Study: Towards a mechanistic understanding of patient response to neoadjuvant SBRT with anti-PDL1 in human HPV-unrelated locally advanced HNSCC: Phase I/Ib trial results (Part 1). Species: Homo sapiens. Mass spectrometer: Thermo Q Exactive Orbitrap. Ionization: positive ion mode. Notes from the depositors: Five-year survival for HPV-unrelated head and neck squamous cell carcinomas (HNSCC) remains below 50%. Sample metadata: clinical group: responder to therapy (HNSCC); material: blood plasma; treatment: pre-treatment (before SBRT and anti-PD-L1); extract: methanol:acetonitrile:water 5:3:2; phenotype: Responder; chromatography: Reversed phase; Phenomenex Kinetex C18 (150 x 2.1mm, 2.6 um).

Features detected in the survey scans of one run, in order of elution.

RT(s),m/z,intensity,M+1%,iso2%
285,127.075,6.8e4,-,-
285,290.306,3.5e4,-,-
285,357.066,2.8e4,-,-
285,216.018,2.4e4,-,-
285,359.028,2.1e4,-,-
286,124.059,2.7e4,-,-
286,216.123,2.6e4,-,-
286,113.108,3.5e4,-,-
286,224.128,3.0e4,-,-
286,213.148,3.0e4,-,-
286,186.112,2.6e4,-,-
286,227.022,2.5e4,-,-
286,225.185,2.4e4,-,-
286,237.221,2.4e4,-,-
287,171.076,2.6e4,-,-
287,146.030,2.9e4,-,-
287,658.224,2.8e4,-,-
287,352.016,2.6e4,-,-
287,148.977,2.6e4,-,-
287,171.993,2.5e4,-,-
287,201.148,2.4e4,-,-
287,145.097,2.2e4,-,-
287,117.960,2.2e4,-,-
287,146.118,8.2e4,-,-
287,115.070,2.5e4,-,-
287,127.058,2.5e4,-,-
288,172.170,2.3e4,-,-
288,75.101,2.6e4,-,-
288,118.065,2.4e4,-,-
289,95.044,4.0e4,-,-
289,114.972,2.3e4,-,-
290,111.520,2.8e4,-,-
290,127.075,6.4e4,-,-
290,99.014,3.3e4,-,-
290,83.537,2.9e4,-,-
291,125.003,2.6e4,-,-
291,103.087,2.5e4,-,-
292,253.216,3.0e4,-,-
292,359.028,2.7e4,-,-
292,117.960,2.5e4,-,-
292,193.122,2.3e4,-,-
292,165.983,2.2e4,-,-
292,197.117,2.0e4,-,-
293,141.983,3.0e4,-,-
293,227.022,2.8e4,-,-
293,182.058,2.1e4,-,-
293,98.014,1.8e4,-,-
294,171.065,2.6e4,-,-
294,139.039,2.2e4,-,-
294,168.055,2.2e4,-,-
294,152.082,2.2e4,-,-
296,108.518,2.7e4,-,-
296,127.075,6.3e4,-,-
296,224.128,3.2e4,-,-
296,75.101,3.0e4,-,-
296,172.206,2.5e4,-,-
296,368.999,2.5e4,-,-
296,730.244,2.4e4,-,-
296,103.087,2.2e4,-,-
297,125.003,2.3e4,-,-
297,141.102,1.9e4,-,-
297,208.097,2.1e4,-,-
298,612.184,2.7e4,-,-
298,595.135,2.7e4,-,-
298,174.076,2.6e4,-,-
298,406.138,2.5e4,-,-
298,267.268,2.1e4,-,-
298,521.117,2.5e4,-,-
298,137.132,2.2e4,-,-
298,269.107,2.2e4,-,-
299,140.996,2.8e4,-,-
